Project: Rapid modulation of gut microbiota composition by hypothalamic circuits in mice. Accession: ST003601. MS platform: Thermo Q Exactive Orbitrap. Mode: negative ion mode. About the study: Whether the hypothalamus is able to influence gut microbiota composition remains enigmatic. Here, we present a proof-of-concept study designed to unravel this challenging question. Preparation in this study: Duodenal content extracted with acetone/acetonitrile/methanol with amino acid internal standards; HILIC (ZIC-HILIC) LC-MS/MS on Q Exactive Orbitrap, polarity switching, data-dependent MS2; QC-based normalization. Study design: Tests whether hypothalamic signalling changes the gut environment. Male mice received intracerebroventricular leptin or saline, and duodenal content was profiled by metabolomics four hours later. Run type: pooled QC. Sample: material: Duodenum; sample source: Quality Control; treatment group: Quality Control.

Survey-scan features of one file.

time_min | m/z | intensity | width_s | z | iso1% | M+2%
16.18 | 340.1249 | 2.6e5 | 13 | - | - | -
16.18 | 349.1363 | 2.3e5 | 13 | - | - | -
16.18 | 222.0500 | 2.3e5 | 19 | - | - | -
16.18 | 239.0400 | 2.2e5 | 16 | - | - | -
16.18 | 273.0200 | 1.7e5 | 16 | - | - | -
16.18 | 199.0508 | 1.5e5 | 13 | - | - | -
16.18 | 221.0325 | 1.4e5 | 16 | - | - | -
16.18 | 182.9978 | 1.2e5 | 167 | - | - | -
16.18 | 299.0481 | 1.1e5 | 16 | - | - | -
16.18 | 155.0605 | 7.8e4 | 10 | - | - | -
16.18 | 190.0397 | 6.6e4 | 13 | - | - | -
16.18 | 212.0215 | 6.5e4 | 19 | - | - | -
16.18 | 134.0189 | 6.5e4 | 64 | - | - | -
16.18 | 223.0296 | 5.9e4 | 16 | - | - | -
16.18 | 283.0227 | 5.6e4 | 16 | - | - | -
16.18 | 304.0015 | 5.2e4 | 13 | - | - | -
16.18 | 290.0369 | 5.1e4 | 19 | - | - | -
16.18 | 316.0388 | 4.1e4 | 13 | - | - | -
16.18 | 325.2386 | 2.6e4 | 48 | - | - | -
16.24 | 229.0056 | 9.2e4 | 81 | - | - | -
16.24 | 262.9981 | 7.5e4 | 16 | - | - | -
16.24 | 88.9886 | 4.3e4 | 42 | - | - | -
16.24 | 217.9924 | 3.2e4 | 19 | - | - | -
16.24 | 135.0520 | 2.8e4 | 65 | - | - | -
16.29 | 91.0279 | 4.5e5 | 26 | - | - | -
16.29 | 178.9782 | 3.3e4 | 13 | - | - | -
16.34 | 68.9958 | 3.5e5 | 22 | - | - | -
16.34 | 237.9505 | 5.7e4 | 112 | - | - | -
16.40 | 148.0450 | 1.3e5 | 32 | - | - | -
16.40 | 144.9930 | 5.3e4 | 74 | - | - | -
16.40 | 74.0249 | 5.2e4 | 32 | - | - | -
16.40 | 132.0680 | 4.3e4 | 67 | - | - | -
16.40 | 165.0568 | 3.5e4 | 26 | - | - | -
16.40 | 182.9233 | 2.6e4 | 35 | - | - | -
16.45 | 209.0674 | 1.4e5 | 16 | - | - | -
16.45 | 533.1051 | 1.1e5 | 13 | - | - | -
16.45 | 229.0056 | 8.5e4 | 84 | - | - | -
16.45 | 403.3069 | 4.9e4 | 74 | - | - | -
16.45 | 137.0467 | 4.6e4 | 19 | - | - | -
16.45 | 69.0095 | 3.9e4 | 26 | - | - | -
16.45 | 243.0096 | 2.9e4 | 19 | - | - | -
16.50 | 251.1002 | 3.2e5 | 16 | - | - | -
16.50 | 241.0921 | 2.4e5 | 16 | - | - | -
16.50 | 246.1083 | 2.1e5 | 16 | - | - | -
16.50 | 219.1103 | 1.6e5 | 13 | - | - | -
16.50 | 236.1005 | 1.2e5 | 16 | - | - | -
16.50 | 185.0132 | 8.1e4 | 10 | - | - | -
16.50 | 134.0010 | 4.0e4 | 45 | - | - | -
16.56 | 229.1185 | 3.3e5 | 16 | - | - | -
16.56 | 219.0900 | 8.1e4 | 13 | - | - | -
16.56 | 258.0820 | 7.2e4 | 13 | - | - | -
16.56 | 84.0097 | 4.6e4 | 29 | - | - | -
16.56 | 241.0716 | 3.3e4 | 16 | - | - | -
16.56 | 666.1641 | 3.1e4 | 29 | - | - | -
16.56 | 162.9836 | 2.6e4 | 45 | - | - | -
16.56 | 336.0786 | 2.3e4 | 16 | - | - | -
16.56 | 366.9845 | 2.0e4 | 39 | - | - | -
16.61 | 144.0465 | 2.7e4 | 23 | - | - | -
16.66 | 91.0272 | 3.9e5 | 26 | - | - | -
16.66 | 118.0241 | 4.0e4 | 84 | - | - | -
16.72 | 90.9820 | 2.7e5 | 29 | - | - | -
16.72 | 306.0770 | 3.1e4 | 29 | - | - | -
16.72 | 173.9663 | 2.5e4 | 19 | - | - | -
16.77 | 164.8371 | 4.4e5 | 16 | - | - | -
16.77 | 216.8774 | 3.4e5 | 16 | - | - | -
16.77 | 191.8560 | 3.1e5 | 16 | - | - | -
16.77 | 159.8797 | 2.4e5 | 16 | - | - | -
16.77 | 90.9799 | 1.3e5 | 23 | - | - | -
16.77 | 141.8691 | 8.4e4 | 13 | - | - | -
16.77 | 220.9626 | 3.2e4 | 48 | - | - | -
16.82 | 181.9386 | 1.4e5 | 122 | - | - | -
16.82 | 210.9322 | 5.9e4 | 32 | - | - | -
16.82 | 73.9708 | 3.8e4 | 39 | - | - | -
16.82 | 188.9338 | 3.4e4 | 58 | - | - | -
16.88 | 236.9537 | 8.6e4 | 29 | - | - | -
16.88 | 142.9830 | 6.8e4 | 58 | - | - | -
16.88 | 313.9306 | 6.0e4 | 23 | - | - | -
16.88 | 217.9922 | 5.5e4 | 119 | - | - | -
16.88 | 82.9466 | 4.7e4 | 64 | - | - | -
16.93 | 235.9539 | 5.4e5 | 42 | - | - | -
16.93 | 208.9352 | 1.3e5 | 39 | - | - | -
16.93 | 145.0995 | 9.2e4 | 22 | - | - | -
16.93 | 154.0587 | 6.5e4 | 51 | - | - | -
16.93 | 108.0435 | 5.9e4 | 58 | - | - | -
16.93 | 181.0378 | 5.8e4 | 13 | - | - | -
16.93 | 117.0572 | 4.4e4 | 42 | - | - | -
16.93 | 139.0049 | 3.2e4 | 51 | - | - | -
16.93 | 311.2227 | 2.5e4 | 32 | - | - | -
16.99 | 91.0283 | 3.3e5 | 26 | - | - | -
16.99 | 185.0131 | 5.0e4 | 19 | - | - | -
16.99 | 159.0674 | 3.9e4 | 90 | - | - | -
16.99 | 154.9294 | 3.8e4 | 39 | - | - | -
16.99 | 450.2862 | 3.6e4 | 74 | - | - | -
17.04 | 153.1136 | 1.4e5 | 19 | - | - | -
17.04 | 171.0074 | 3.1e4 | 19 | - | - | -
17.04 | 304.2364 | 2.9e4 | 22 | - | - | -
17.09 | 423.2749 | 5.0e4 | 39 | - | - | -
17.09 | 131.0475 | 3.8e4 | 22 | - | - | -
17.09 | 173.0576 | 3.4e4 | 35 | - | - | -
17.15 | 84.0097 | 3.4e4 | 29 | - | - | -
